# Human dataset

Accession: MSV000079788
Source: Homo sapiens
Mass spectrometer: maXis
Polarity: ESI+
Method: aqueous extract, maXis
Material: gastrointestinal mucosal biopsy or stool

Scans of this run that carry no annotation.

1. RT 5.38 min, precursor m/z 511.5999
133.0723   100
177.0939   77
102.0572   63
120.0692   54
146.0784   49
144.0633   35
124.0674   29
437.1974   17
349.1559   16
185.0377   15
305.1236   15
129.0869   14
143.1034   13
419.1834   13
347.1345   13
174.0562   13
482.2266   13
188.0842   12
166.0447   12
271.1010   12
168.0882   12
419.0848   12
438.1860   12
304.0673   11
231.0388   11
166.0714   11
356.0562   11
203.0459   11

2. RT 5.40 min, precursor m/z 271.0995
198.0177   100
199.0209   15
240.0613   12
225.0376   6
162.0208   4
154.0504   4
200.0134   4
206.0768   3
224.0305   3
207.0834   3
241.0630   3

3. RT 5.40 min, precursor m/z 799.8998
133.0723   100
177.0947   87
136.0618   65
144.0626   63
120.0684   59
129.0896   48
166.0712   39
221.1169   37
188.0850   29
210.0940   25
232.1056   23
110.0591   19
155.0828   17
131.0576   16
169.0790   15
305.0674   14
799.8928   14
197.1080   14
265.1337   14
104.0426   13
235.0327   13
216.0764   13
283.1125   13
178.0970   13
185.0747   12
292.0488   12
256.1002   12
186.1059   11

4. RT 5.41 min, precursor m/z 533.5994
133.0721   100
177.0947   90
144.0634   48
102.0569   42
166.0750   39
146.0775   22
124.0684   21
188.0835   19
481.2089   17
221.1171   15
137.0476   15
152.0441   14
265.1370   12
525.2385   12
178.0970   12
232.1032   12
175.0783   10
117.0809   10
131.0552   10
120.0674   10
437.1944   9
155.0842   9
211.1217   9
262.0986   9
113.0493   9
134.0786   8
277.0715   8
159.0805   8

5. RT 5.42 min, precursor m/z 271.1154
198.0293   100
240.0741   16
199.0334   15
225.0500   9
200.0255   6
207.0940   5
162.0302   5
206.0881   4
154.0581   4
241.0774   3
224.0421   3
167.0778   3
171.0193   2
208.1030   2

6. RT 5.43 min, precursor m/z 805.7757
136.0700   100
159.0850   48
129.0973   36
169.1266   23
130.0598   21
251.0926   17
186.1158   17
110.0665   16
312.1430   15
226.1455   11
197.1201   11
173.1207   11
245.0678   10
183.1414   10
137.0732   9
258.0984   9
132.0753   9
235.1351   8
201.1162   8
119.0442   8
582.3049   8
187.1343   8
157.0541   8
581.8032   7
217.0750   7
802.9268   7
204.1260   7
200.0941   7

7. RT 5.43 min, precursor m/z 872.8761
136.0699   100
159.0845   44
129.0969   40
169.1263   24
110.0665   20
251.0930   18
312.1432   17
130.0599   16
201.1153   15
226.1467   14
137.0734   12
186.1160   12
291.1538   12
197.1207   11
237.1134   11
155.0744   10
366.1145   9
235.1340   9
185.1573   9
183.1413   9
157.0552   8
581.8055   8
132.0753   8
245.0665   8
265.1067   8
203.0580   7
582.3051   7
215.0935   7

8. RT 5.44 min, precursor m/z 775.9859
136.0700   100
159.0850   60
129.0969   43
130.0594   22
110.0667   21
169.1269   19
226.1463   18
312.1424   14
251.0920   13
201.1146   12
132.0750   11
173.1207   10
186.1165   10
245.0680   10
119.0443   10
137.0734   9
160.0880   9
291.1553   8
235.1351   8
217.0736   8
183.1414   8
155.0747   7
102.0509   7
120.0751   7
581.8025   7
185.1566   7
157.0549   7
197.1200   7

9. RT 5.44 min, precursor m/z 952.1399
136.0697   100
129.0970   46
159.0846   39
169.1260   29
186.1161   28
173.1209   22
312.1418   20
201.1147   18
110.0662   17
226.1462   17
130.0587   15
197.1206   14
291.1558   14
581.8062   13
245.0685   12
137.0736   11
185.1566   11
101.0663   11
417.1251   11
215.1313   11
155.0744   10
625.3107   10
582.3069   10
258.0978   10
366.1142   10
204.1268   9
634.3154   9
157.0533   9

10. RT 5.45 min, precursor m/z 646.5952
136.0795   100
110.0740   57
446.2739   55
120.0840   52
248.1675   49
622.3139   37
147.1171   29
337.2083   28
129.1057   26
266.1317   24
436.2436   24
365.2025   23
201.0923   22
209.1091   22
181.1066   20
102.0575   19
282.1525   17
349.2164   17
408.2469   15
130.0896   14
428.2605   14
594.3204   14
493.2665   14
173.0965   13
230.1568   13
379.1949   13
337.1710   13
623.3160   13

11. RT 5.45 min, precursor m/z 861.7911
861.7899   100
446.2734   75
337.2079   62
248.1675   54
110.0745   54
436.2436   49
136.0790   48
365.2030   47
209.1076   41
120.0839   40
408.2481   31
129.1052   30
181.1100   30
147.1153   29
159.0955   22
266.1323   21
447.2762   18
786.0726   18
338.2083   17
157.1016   16
786.4164   16
337.1744   15
226.1228   15
130.0893   15
201.1269   14
230.1578   14
282.1541   13
238.1345   12

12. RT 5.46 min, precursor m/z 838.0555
136.0793   100
129.1059   40
159.0956   40
169.1379   23
312.1651   19
130.0677   18
201.1289   18
226.1615   17
197.1332   17
251.1083   16
110.0741   15
155.0854   14
186.1299   12
173.1319   12
203.0719   11
581.8416   11
137.0826   10
291.1741   10
101.0736   9
258.1149   9
185.1695   9
235.1507   9
175.0770   9
237.1309   9
279.1066   8
132.0835   8
200.1087   8
400.1246   8

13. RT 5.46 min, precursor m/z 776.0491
136.0793   100
159.0956   61
129.1054   43
130.0682   28
110.0735   27
226.1612   22
312.1643   21
201.1290   15
120.0839   14
169.1376   14
155.0863   14
251.1098   14
132.0839   12
186.1296   12
197.1332   11
185.1694   11
245.0828   10
137.0824   10
170.0647   10
217.0885   9
204.1392   9
127.0898   9
183.1530   9
157.0650   9
366.1400   9
101.0734   8
258.1167   8
213.0930   8

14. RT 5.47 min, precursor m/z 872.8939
136.0793   100
159.0959   44
129.1053   39
251.1100   19
312.1643   18
130.0682   17
169.1382   17
110.0740   15
186.1280   14
226.1605   13
291.1758   13
201.1284   11
173.1330   10
137.0827   10
155.0856   10
185.1695   9
245.0832   9
197.1331   9
582.3479   8
258.1151   8
217.0883   8
366.1390   8
187.1477   8
204.1396   8
101.0727   7
235.1512   7
265.1263   7
279.1052   7

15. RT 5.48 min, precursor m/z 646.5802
136.0762   100
120.0810   54
110.0720   47
446.2637   43
248.1618   42
622.2982   32
266.1267   28
147.1125   27
209.1035   27
129.1028   24
365.1951   23
337.1990   23
230.1505   17
337.1634   17
379.1854   16
181.1030   16
102.0551   16
173.0926   16
349.2100   15
201.0881   14
436.2316   14
428.2537   14
493.2544   14
199.1071   14
171.1141   13
258.1094   13
130.0865   12
282.1458   12

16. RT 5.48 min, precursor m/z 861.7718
110.0715   100
861.7705   95
446.2648   79
365.1950   74
436.2314   69
337.1982   66
120.0802   61
248.1606   55
136.0765   52
129.1036   49
147.1111   45
209.1044   41
181.1051   39
201.1225   34
171.1114   31
447.2662   31
133.0882   31
166.0863   29
785.7312   29
159.0918   29
408.2361   28
428.2599   27
221.1359   26
160.0962   25
243.1368   24
167.0854   24
238.1228   23
282.1445   23

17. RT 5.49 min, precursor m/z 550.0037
133.0865   100
102.0680   55
124.0802   52
177.1117   52
155.0992   26
144.0753   23
134.0914   18
146.0930   17
110.0688   15
221.1386   15
175.0954   11
166.0870   11
152.0578   10
178.1147   10
131.0730   9
376.1307   9
188.0997   8
147.0375   8
358.1207   8
164.1055   8
111.0717   8
168.1076   7
104.0561   7
137.0787   7
139.0782   7
266.9567   7
117.0928   7
265.1672   7

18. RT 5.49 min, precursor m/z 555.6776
133.0866   100
177.1126   65
102.0681   41
124.0812   37
221.1407   22
144.0766   16
155.0983   12
134.0877   12
481.2613   11
166.0891   11
129.0995   10
188.1022   9
525.3013   9
507.2758   8
168.1059   8
131.0703   7
111.0715   7
199.1263   6
394.2242   6
146.0947   6
169.1349   6
239.1519   6
435.2130   6
265.1663   6
216.1263   6
200.1365   6
219.1209   6
215.1280   6

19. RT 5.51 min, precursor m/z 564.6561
133.0811   100
177.1059   52
102.0637   50
146.0887   19
155.0932   19
124.0768   16
134.0834   12
144.0716   11
221.1294   7
113.0557   7
120.0760   7
166.0834   7
175.0930   7
174.0673   6
117.0859   6
131.0636   5
111.0703   5
168.1000   5
178.1072   4
219.1136   4
243.1075   4
265.1559   4
199.1166   4
129.0959   4
136.0556   4
137.0581   4
152.0573   3
196.0812   3

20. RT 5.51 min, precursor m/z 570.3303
133.0812   100
177.1061   74
102.0633   39
124.0755   34
144.0717   24
221.1330   21
146.0881   19
155.0926   19
166.0853   15
188.0958   14
393.1982   10
134.0825   10
111.0699   9
168.1015   8
437.2235   8
175.0915   8
239.1412   7
210.1079   7
481.2441   7
243.1115   7
525.2682   6
463.2410   6
305.1489   6
117.0882   6
178.1098   6
115.0712   6
222.1364   6
199.1173   6

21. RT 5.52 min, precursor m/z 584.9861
133.0808   100
177.1053   91
144.0719   63
166.0838   42
188.0965   28
146.0889   27
102.0638   26
221.1299   20
175.0917   15
254.1376   14
232.1213   14
155.0961   12
265.1532   11
569.3012   11
120.0745   10
124.0760   10
210.1084   9
131.0640   9
174.0687   9
393.1924   9
219.1148   9
134.0878   9
309.1802   8
287.1347   8

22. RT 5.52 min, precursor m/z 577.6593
133.0814   100
177.1059   75
144.0718   52
102.0646   33
124.0755   30
155.0926   21
146.0879   19
221.1316   16
166.0838   15
265.1585   13
174.0644   11
188.0964   10
178.1085   10
175.0893   8
120.0760   8
168.0998   8
210.1091   7
437.2211   7
152.0537   6
232.1210   6
134.0868   6
481.2536   5
215.1018   5
314.1420   5
213.0773   5
111.0714   5
243.1443   5

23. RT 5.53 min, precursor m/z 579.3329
133.0818   100
177.1072   71
102.0641   53
124.0776   42
144.0716   21
155.0946   18
146.0885   17
221.1328   16
166.0849   14
134.0849   9
131.0659   9
210.1091   9
152.0546   8
201.1165   8
120.0762   8
175.0903   7
178.1114   7
111.0698   7
129.0975   7
283.1694   6
115.0706   6
188.0954   5
249.1141   5
419.2112   5
265.1606   5
219.1136   5
219.0753   5
245.1331   5

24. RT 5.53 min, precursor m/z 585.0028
133.0821   100
177.1071   90
144.0723   47
221.1316   45
102.0639   37
124.0761   36
166.0831   35
134.0853   25
155.0934   25
168.0995   24
188.0953   23
146.0902   21
481.2474   12
175.0911   10
265.1578   10
347.1588   10
210.1096   9
199.1196   9
393.2003   9
569.2943   8
178.1082   8
111.0689   8
131.0663   8
110.0691   7
129.1024   7
135.0977   7
182.0524   7
115.0718   7

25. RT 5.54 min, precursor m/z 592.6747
133.0816   100
177.1069   75
144.0730   73
166.0854   42
188.0983   22
146.0900   18
102.0644   18
124.0763   17
221.1308   14
129.0982   12
120.0772   11
287.1374   11
243.1128   10
155.0948   10
175.0897   9
196.0802   9
137.0577   8
265.1586   8
178.1099   7
210.1085   7
131.0637   7
161.0623   7
393.2001   7
305.1443   7
523.2548   6
551.2912   6

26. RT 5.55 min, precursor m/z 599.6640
133.0817   100
177.1071   87
144.0723   74
166.0839   52
188.0977   50
221.1315   32
102.0645   27
210.1087   25
124.0765   24
146.0901   17
175.0918   14
232.1219   13
129.0977   12
155.0953   12
178.1110   11
481.2549   11
523.2567   11
122.0583   10
131.0628   10
110.0678   10
331.1556   10
169.1312   10
169.0906   9

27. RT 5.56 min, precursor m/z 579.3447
133.0835   100
124.0786   54
177.1098   51
102.0660   50
146.0922   25
155.0979   22
134.0879   15
221.1358   15
175.0912   15
166.0850   14
111.0716   14
178.1151   13
129.0992   13
120.0800   13
144.0735   12
168.1039   10
117.0857   9
201.1231   8
115.0752   8
136.0773   8
316.1492   8
187.1018   8
127.0833   8
199.1211   7
131.0671   7
265.1617   6
110.0677   6
309.2016   6

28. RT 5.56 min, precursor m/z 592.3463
133.0835   100
177.1092   53
102.0653   39
124.0785   19
146.0908   14
221.1349   12
144.0744   12
155.0966   11
134.0866   10
166.0898   9
175.0923   8
188.1015   8
168.1043   7
213.0835   6
569.3035   6
283.1698   6
131.0659   5
129.1008   5
210.1124   5
199.1204   4
309.1823   4
437.2299   4
164.1003   4
135.0903   4
435.2131   4
157.0869   4
174.0684   4
110.0685   4

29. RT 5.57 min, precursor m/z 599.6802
133.0836   100
177.1097   83
144.0748   39
102.0666   35
166.0883   23
146.0906   22
221.1355   18
124.0775   17
129.1011   13
178.1129   11
120.0796   11
188.0983   11
232.1227   11
155.0958   11
168.1039   10
134.0856   10
481.2524   10
199.1210   9
222.1375   8
110.0707   8
210.1131   8
349.1833   8
361.1942   8
201.1200   8
393.2000   8
113.0568   7
199.0967   7
375.1908   7

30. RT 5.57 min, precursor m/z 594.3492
133.0834   100
102.0662   49
177.1096   47
124.0777   34
155.0958   26
146.0915   24
221.1334   10
144.0741   10
178.1144   10
166.0878   10
129.0990   9
120.0776   8
131.0711   7
117.0872   6
175.0926   6
152.0555   6
210.1134   6
157.0836   6
111.0704   5
134.0865   5
168.1044   5
463.2397   5
188.1014   5
239.1423   4
331.1708   4
572.8027   4
292.1345   4
218.1288   4

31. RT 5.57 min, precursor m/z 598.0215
133.0838   100
177.1094   61
102.0654   37
144.0747   30
124.0780   26
166.0870   25
146.0918   21
221.1349   18
168.1045   16
120.0793   15
110.0691   11
111.0719   10
131.0684   9
129.1000   9
227.1033   9
155.0958   8
309.1832   8
569.3087   8
103.0668   7
201.1188   7
219.1172   7
210.1098   7
570.7963   7
175.0922   6
188.1020   6
254.1342   6
393.2003   6
176.0979   6

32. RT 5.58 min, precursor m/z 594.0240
133.0845   100
177.1109   50
155.0974   32
102.0669   32
124.0802   29
146.0931   22
131.0695   10
144.0750   9
166.0903   8
117.0898   7
178.1134   7
110.0708   7
229.1147   7
184.0692   6
185.0921   6
274.1142   6
174.0738   6
113.0581   6
199.1214   6
470.2613   5
168.1038   5
134.0876   5
221.1375   5
502.1158   5
120.0785   5
213.0890   5
307.1703   5
213.1392   5

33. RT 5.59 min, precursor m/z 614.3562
133.0854   100
177.1105   70
144.0748   54
166.0879   47
102.0669   35
188.1036   23
146.0915   21
120.0818   20
155.0972   17
124.0798   17
210.1141   17
221.1381   14
265.1627   13
175.0929   12
178.1113   12
232.1262   10
122.0622   10
393.2110   9
199.1218   9
136.0733   9
525.2839   9
132.0720   8
134.0858   8
233.1228   8
113.0594   7
243.1145   7
376.1959   7

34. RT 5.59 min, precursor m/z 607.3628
133.0845   100
177.1104   84
102.0668   40
146.0923   32
155.0984   32
124.0793   27
129.1001   18
166.0872   17
221.1369   17
144.0761   16
134.0889   11
117.0904   10
168.1066   10
175.0948   10
136.0742   10
254.1436   9
199.1196   9
210.1154   9
265.1576   9
188.1021   9
209.1027   9
120.0777   8
309.1989   8
196.0854   8
481.2598   8
135.0993   8
110.0688   7
178.1142   7

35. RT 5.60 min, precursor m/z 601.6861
133.0847   100
177.1115   77
124.0797   64
102.0675   50
146.0935   28
144.0756   23
221.1364   22
599.9961   17
166.0899   16
155.0966   16
188.1012   15
190.1188   14
265.1609   14
171.1123   13
423.2027   13
134.0867   13
156.0965   13
129.0997   12
270.1758   12
126.0534   12
408.2315   11
137.0913   11
239.1454   11
393.2052   11
212.0986   11
240.1361   11
567.2985   11
178.1095   10

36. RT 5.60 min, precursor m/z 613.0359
133.0850   100
177.1105   47
102.0668   37
144.0750   32
146.0919   26
166.0884   19
221.1362   17
129.1012   14
155.0986   12
188.1013   12
124.0796   11
131.0682   10
232.1247   9
136.0749   9
481.2566   9
235.1084   9
419.2234   8
265.1651   7
159.0947   7
173.1264   7
178.1105   7
120.0803   7
229.1135   7
121.0828   6
569.3079   6
168.1030   6
187.0915   6
199.1258   6

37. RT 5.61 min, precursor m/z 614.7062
133.0848   100
177.1110   65
120.0787   32
102.0667   31
124.0787   29
166.0873   28
155.0991   23
146.0925   19
144.0746   17
221.1375   15
481.2578   13
199.1788   13
569.3072   12
129.1015   12
168.1053   11
134.0902   10
188.1003   10
111.0751   9
245.1816   9
277.0931   9
115.0763   8
210.1136   8
397.2165   8
178.1125   8
152.0539   8
196.1152   8
175.0922   8
393.2031   8

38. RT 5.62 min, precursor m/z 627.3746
177.1104   100
133.0846   84
144.0763   64
102.0670   54
166.0892   51
124.0787   44
624.0329   43
129.0999   39
146.0916   37
120.0800   36
136.0750   29
155.0970   27
221.1346   26
199.0888   26
625.0326   20
199.1248   19
172.0620   18
168.1036   16
188.1021   16
437.2282   16
131.0680   14
134.0891   14
110.0698   14
175.0958   13
103.0520   12
223.1563   12
243.1533   12
393.2110   12

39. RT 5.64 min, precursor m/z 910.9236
430.1434   100
614.2675   92
301.1021   86
543.2288   74
259.0925   65
685.3013   58
129.1018   52
172.0602   36
431.1496   33
136.0751   33
798.3873   31
544.2343   29
250.1218   28
159.0876   25
155.0814   24
110.0710   23
102.0541   22
525.2157   22
185.1617   21
169.0969   20
812.3128   20
231.0967   19
811.3054   19
615.2716   18
120.0805   17
227.0986   17
696.2769   17
438.1812   17

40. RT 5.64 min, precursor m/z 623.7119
622.0303   100
540.0057   11
477.9876   5
558.0168   5
475.9939   3
393.9710   3
455.9864   2
541.0088   2

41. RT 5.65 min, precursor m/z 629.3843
133.0857   100
177.1109   50
102.0661   43
124.0801   40
144.0761   36
166.0888   30
146.0928   29
188.1024   28
159.0894   21
187.0694   20
221.1367   20
175.0940   18
209.1043   17
222.1383   17
136.0731   16
155.0985   16
167.0863   14
227.0930   13
121.0821   13
283.1371   13
129.1009   13
467.2273   12
111.0705   12
183.1102   12
157.1354   12
201.1208   12
237.1340   12
349.1868   12

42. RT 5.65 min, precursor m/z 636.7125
133.0850   100
177.1124   44
102.0672   41
146.0937   22
124.0798   21
155.0991   21
166.0879   20
129.1007   19
144.0748   16
175.0961   15
251.1509   14
183.1480   13
265.1664   11
168.1055   11
221.1360   10
120.0796   10
110.0720   9
188.1033   9
111.0739   9
209.1393   9
131.0680   8
254.1515   8
354.1755   8
117.0914   8
104.0557   7
134.0900   7
178.1152   7
199.1218   7

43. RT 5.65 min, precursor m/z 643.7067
133.0853   100
177.1112   75
124.0783   51
146.0911   45
166.0884   43
102.0664   42
129.1039   42
155.0963   30
117.0908   25
188.1035   24
144.0775   23
229.1207   17
115.0740   15
120.0818   14
437.2328   14
199.0933   13
168.1032   12
232.1265   12
178.1164   12
153.0553   12
215.1294   11
89.0588   11
131.0721   11
243.1499   11
467.1005   11
525.2938   11
134.0896   11
210.1111   11

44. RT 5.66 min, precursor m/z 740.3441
136.0704   100
258.0989   72
446.2450   61
129.0978   52
187.0638   47
248.1511   40
120.0771   35
110.0667   33
102.0506   32
129.0613   32
247.1003   28
265.1084   27
393.1625   22
199.0977   20
217.0731   20
137.0730   19
447.2435   19
147.1072   19
349.1945   17
213.0804   17
230.1063   17
185.0867   16
155.0756   15
421.1566   14
130.0815   14
238.1119   14
230.1396   13
282.1403   13

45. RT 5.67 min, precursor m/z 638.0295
133.0809   100
102.0634   44
177.1040   38
144.0727   31
124.0761   30
129.0980   29
155.0932   27
221.1313   25
146.0867   22
110.0661   21
136.0698   20
168.1011   19
134.0838   18
181.0991   18
219.1279   17
120.0782   16
188.0948   16
210.1091   15
601.9994   15
311.1289   15
215.1273   15
186.1221   14
283.1350   14
183.1036   13
166.0866   13
242.0995   12
355.7069   11
235.1038   11

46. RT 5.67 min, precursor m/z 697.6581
136.0707   100
265.1089   96
129.0977   78
275.0915   61
120.0762   53
446.2445   40
332.1124   40
248.1540   33
247.0998   33
110.0665   23
181.0914   23
447.2540   21
129.0623   21
244.1209   20
130.0613   20
213.0806   20
680.3371   19
220.0879   19
127.0804   19
201.1156   18
403.1488   18
304.1174   18
185.0833   17
254.1394   17
266.1101   16
428.2344   16
248.0997   16
402.2222   16

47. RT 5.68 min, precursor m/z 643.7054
133.0800   100
102.0631   83
144.0728   60
177.1060   58
120.0740   56
129.0985   40
188.0941   39
178.1075   38
124.0763   33
136.0721   33
146.0864   33
287.1544   32
212.0967   30
221.1301   30
351.1708   29
166.0831   28
159.0826   27
210.1062   26
173.1223   25
187.0681   25
143.1135   25
254.1366   24
155.0908   23
393.1963   23
170.0531   23
198.1165   22
215.1000   22
201.1142   21

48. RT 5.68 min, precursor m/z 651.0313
177.1053   100
102.0627   61
133.0798   60
129.0977   49
110.0677   31
124.0762   31
144.0714   29
146.0859   26
136.0714   22
186.1168   22
155.0946   21
120.0753   21
136.0534   20
195.0763   19
243.1229   18
214.1102   18
421.2417   17
187.1362   17
173.0877   15
213.0830   14
260.0955   14
157.0895   14
201.1157   14
168.1003   14
498.2642   14
183.1433   13
143.1139   13
221.1310   13

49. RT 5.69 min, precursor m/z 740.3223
136.0670   100
120.0731   51
258.0913   47
129.0573   41
446.2319   39
129.0934   37
248.1414   36
102.0483   34
187.0601   27
110.0634   26
265.1012   23
282.1224   17
147.1029   17
221.0813   13
240.1182   13
230.1333   13
155.0687   12
130.0415   12
199.0956   11
137.0695   11
119.0431   11
213.0749   10
159.0743   10
201.1061   10
185.1135   9
504.2647   9
478.1630   9
201.0710   9

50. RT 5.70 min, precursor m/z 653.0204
133.0770   100
177.0987   69
129.0941   69
102.0608   57
120.0746   50
124.0711   32
136.0666   29
209.0774   27
110.0631   25
226.1414   23
117.0820   23
227.1720   22
160.0387   21
215.1260   21
104.0467   20
240.1163   19
131.0952   19
219.1060   19
118.0576   18
144.0653   18
149.0642   18
592.2880   18
260.0873   17
375.1992   17
143.1095   17
326.1509   17
121.0744   16
220.0769   16

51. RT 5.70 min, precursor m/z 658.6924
133.0762   100
129.0925   56
120.0724   48
155.0880   45
177.1010   35
110.0628   33
136.0661   31
124.0751   28
144.0665   27
240.1184   26
159.0750   21
185.1187   21
201.1074   21
210.1038   20
146.0845   18
131.1114   18
159.0929   16
188.0903   16
324.1195   16
464.2541   16
481.2377   15
152.0455   15
244.0823   15
178.1053   15
155.0704   15
212.0880   14
119.0402   14
130.0414   14
